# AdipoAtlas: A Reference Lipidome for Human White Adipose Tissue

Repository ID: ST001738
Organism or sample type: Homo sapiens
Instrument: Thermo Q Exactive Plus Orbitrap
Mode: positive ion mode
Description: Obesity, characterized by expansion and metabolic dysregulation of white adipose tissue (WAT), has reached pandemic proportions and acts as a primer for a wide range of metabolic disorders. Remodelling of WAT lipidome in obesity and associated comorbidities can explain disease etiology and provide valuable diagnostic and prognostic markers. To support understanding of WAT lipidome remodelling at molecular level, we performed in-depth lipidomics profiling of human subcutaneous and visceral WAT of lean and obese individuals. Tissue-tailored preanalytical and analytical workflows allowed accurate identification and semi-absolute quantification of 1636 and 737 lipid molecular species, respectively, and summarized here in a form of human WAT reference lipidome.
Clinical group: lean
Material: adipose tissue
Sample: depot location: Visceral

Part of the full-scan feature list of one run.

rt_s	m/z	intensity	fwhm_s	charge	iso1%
293	181.029	1.3e7	65	1	6
293	200.997	1.3e7	184	-	-
293	199.039	8.1e6	108	-	-
293	165.051	5.8e6	12	1	14
293	183.062	4.9e6	113	-	-
294	401.262	7.4e6	13	2	38
296	158.013	1.4e7	11	-	-
296	443.273	8.9e6	19	2	46
296	157.975	1.5e7	9	-	-
296	159.970	6.2e6	60	-	-
300	165.051	6.3e6	67	-	-
302	175.985	3.9e6	6	-	-
304	158.013	1.4e7	25	-	-
305	170.190	6.5e6	5	1	11
311	157.975	1.4e7	10	-	-
311	175.985	4.0e6	38	-	-
314	719.466	3.6e6	45	-	-
319	211.013	3.0e6	180	-	-
320	423.275	5.5e6	11	2	38
321	157.975	1.3e7	6	-	-
325	465.286	5.7e6	13	2	47
325	157.975	1.3e7	8	-	-
329	198.185	6.2e6	364	-	-
336	181.029	1.1e7	36	-	-
347	371.327	3.4e6	5	1	20
350	158.013	1.1e7	13	-	-
352	502.293	3.0e6	7	1	28
355	265.204	9.9e7	5	2	35
356	529.400	2.0e7	5	1	36
358	165.076	5.1e6	7	1	7
358	182.102	4.0e6	5	1	6
358	187.058	7.5e6	5	1	6
358	343.296	6.4e6	6	1	22
358	263.044	4.5e6	7	1	8
359	215.093	6.8e6	201	-	-
359	158.027	3.6e6	4	-	-
360	214.090	6.6e7	172	1	0
360	244.199	4.4e7	5	2	32
360	487.390	1.2e7	6	1	32
361	158.013	9.5e6	5	-	-
361	159.970	3.9e6	7	-	-
365	180.979	7.1e6	3	1	4
366	262.982	9.9e6	3	1	5
367	344.985	8.0e6	5	1	10
367	187.999	2.0e7	3	-	-
367	426.988	4.4e6	16	1	12
368	584.984	8.7e6	12	-	-
369	666.987	5.6e6	11	-	-
369	186.995	6.0e8	13	-	-
369	500.992	5.9e6	12	1	15
369	582.995	5.4e6	11	-	-
369	664.998	4.8e6	10	-	-
369	336.986	3.9e6	12	-	-
369	508.991	3.8e6	15	-	-
369	830.992	3.7e6	8	-	-
370	268.998	1.4e9	11	1	6
370	433.005	5.1e8	9	1	11
370	254.983	1.0e7	12	-	-
370	418.989	6.7e6	12	1	14
370	966.526	5.7e6	7	1	21
370	189.000	5.5e6	13	-	-
370	748.990	4.0e6	11	2	58
370	351.002	4.9e8	10	1	9
370	515.008	3.8e8	9	1	13
370	679.014	1.7e8	9	1	17
370	761.017	1.1e8	8	1	20
370	1007.026	3.7e7	8	1	29
370	1089.029	1.7e7	8	1	32
370	802.520	9.1e6	7	1	12
370	1048.028	7.7e6	6	1	22
370	747.001	4.1e6	8	-	-
370	1089.531	3.7e6	6	2	141
370	595.975	3.7e6	12	-	-
370	638.514	3.6e6	8	-	-
371	597.011	2.2e8	9	1	16
371	843.020	8.5e7	8	1	21
371	925.023	5.0e7	8	-	-
371	720.015	1.6e7	7	1	22
371	884.021	1.4e7	7	-	-
371	966.024	1.0e7	7	1	26
371	843.521	6.8e6	8	1	19
371	761.518	6.8e6	8	-	-
371	1130.031	4.4e6	7	1	27
371	585.485	3.4e6	12	-	-
371	236.072	1.9e7	15	1	13
371	884.523	6.4e6	7	-	-
371	925.524	6.2e6	7	1	36
372	802.018	1.7e7	7	1	17
372	638.012	9.4e6	7	1	19
372	1171.032	8.0e6	7	1	33
372	720.517	6.7e6	6	2	52
372	679.515	5.3e6	7	-	-
372	763.022	5.2e6	8	1	20
372	1007.528	4.9e6	7	-	-
372	926.026	1.3e7	8	1	21
372	435.009	1.1e7	9	1	13
372	543.982	6.1e6	12	2	40
372	1048.529	4.0e6	7	1	16
372	885.024	3.3e6	6	-	-
372	433.020	3.1e6	10	-	-
372	351.013	3.0e6	11	-	-
373	625.985	5.2e6	12	1	25
373	268.989	4.0e6	9	-	-
373	789.991	3.4e6	10	1	34
373	187.000	4.0e6	12	-	-
373	636.976	3.0e6	11	-	-
374	269.006	8.6e6	11	-	-
374	707.988	4.7e6	11	-	-
374	335.069	3.3e6	5	-	-
374	253.066	7.9e6	5	1	14
375	318.075	4.8e6	15	1	14
375	231.084	4.1e6	6	1	19
376	186.991	3.5e6	9	-	-
376	268.991	5.6e6	6	-	-
376	896.575	4.0e6	8	1	59
377	268.992	3.4e6	2	-	-
378	814.572	1.0e7	7	1	50
380	856.583	7.5e6	6	1	53
380	262.982	6.2e6	12	1	7
380	858.599	6.0e6	9	1	56
380	938.586	3.1e6	4	1	48
381	789.560	1.7e7	6	-	-
381	870.559	8.6e6	5	1	55
381	180.978	3.6e6	8	-	-
383	788.557	3.5e7	6	-	-
383	912.570	7.9e6	7	1	49
383	790.561	4.2e6	5	1	14
383	996.589	3.2e6	6	1	61
384	766.575	3.5e7	7	1	48
384	914.586	1.3e7	6	1	49
384	830.567	3.5e7	6	1	61
384	833.586	3.4e7	6	-	-
384	833.084	5.4e6	5	-	-
384	832.076	4.1e6	5	-	-
386	832.583	6.8e7	6	-	-
386	808.584	4.6e7	18	1	48
386	834.589	6.5e6	5	-	-
386	810.601	1.0e8	7	1	50
386	806.570	3.0e7	5	1	51
386	828.551	1.8e7	5	1	50
386	836.617	6.8e6	11	1	52
386	818.567	5.6e6	6	2	68
386	796.585	3.4e6	6	1	54
386	838.633	3.4e6	7	1	55
389	157.975	3.3e6	3	-	-
389	886.554	7.1e6	6	1	54
389	816.588	6.3e6	8	1	65
389	805.053	3.7e6	4	1	26
389	284.972	3.4e6	8	1	8
390	782.570	2.1e8	6	1	49
390	804.551	8.6e7	6	1	48
390	768.591	2.0e7	11	1	46
390	794.606	1.9e7	6	1	46
390	770.607	1.4e7	6	1	48
390	820.525	1.3e7	5	1	51
390	792.589	7.6e6	8	1	51
390	790.572	7.6e6	10	1	45
390	199.001	5.9e6	10	-	-
390	802.535	4.6e6	5	1	48
390	848.557	3.3e6	7	1	46
390	158.027	3.0e6	9	-	-
392	812.617	2.3e7	7	1	54
392	834.599	8.2e6	7	1	54
392	199.001	5.8e6	2	-	-
392	796.622	5.8e6	9	1	53
393	199.001	5.8e6	3	-	-
394	814.633	5.7e6	9	1	57
394	742.575	3.9e7	7	1	46
394	744.591	1.8e7	8	1	48
394	764.557	9.7e6	7	1	44
394	824.557	5.3e6	8	1	56
394	822.541	4.1e6	6	1	51
396	784.585	1.0e8	7	1	49
396	157.975	4.0e6	11	-	-
396	158.027	3.4e6	4	-	-
398	786.600	2.0e8	8	1	47
398	199.001	6.2e6	6	-	-
399	788.617	7.4e7	7	1	50
399	716.559	6.7e6	7	1	50
399	772.585	6.4e6	8	-	-
401	774.601	5.3e6	7	-	-
401	798.541	3.8e6	9	1	42
401	796.525	3.5e6	7	-	-
401	773.589	3.1e6	7	-	-
402	157.975	3.4e6	4	-	-
403	758.570	2.7e8	8	1	46
403	780.551	3.6e7	8	1	47
403	770.606	7.0e6	7	1	45
403	199.001	5.6e6	4	-	-
403	760.585	3.6e8	8	1	43
403	718.575	1.0e7	9	1	44
404	158.027	3.5e6	3	-	-
404	773.625	3.6e6	7	-	-
406	753.614	1.1e8	6	1	45
406	775.594	1.3e7	5	1	45
406	746.570	8.1e6	6	1	51
406	752.607	7.7e6	6	-	-
406	772.622	6.9e6	8	-	-
406	774.638	5.3e6	5	1	47
406	744.554	3.2e6	6	1	54
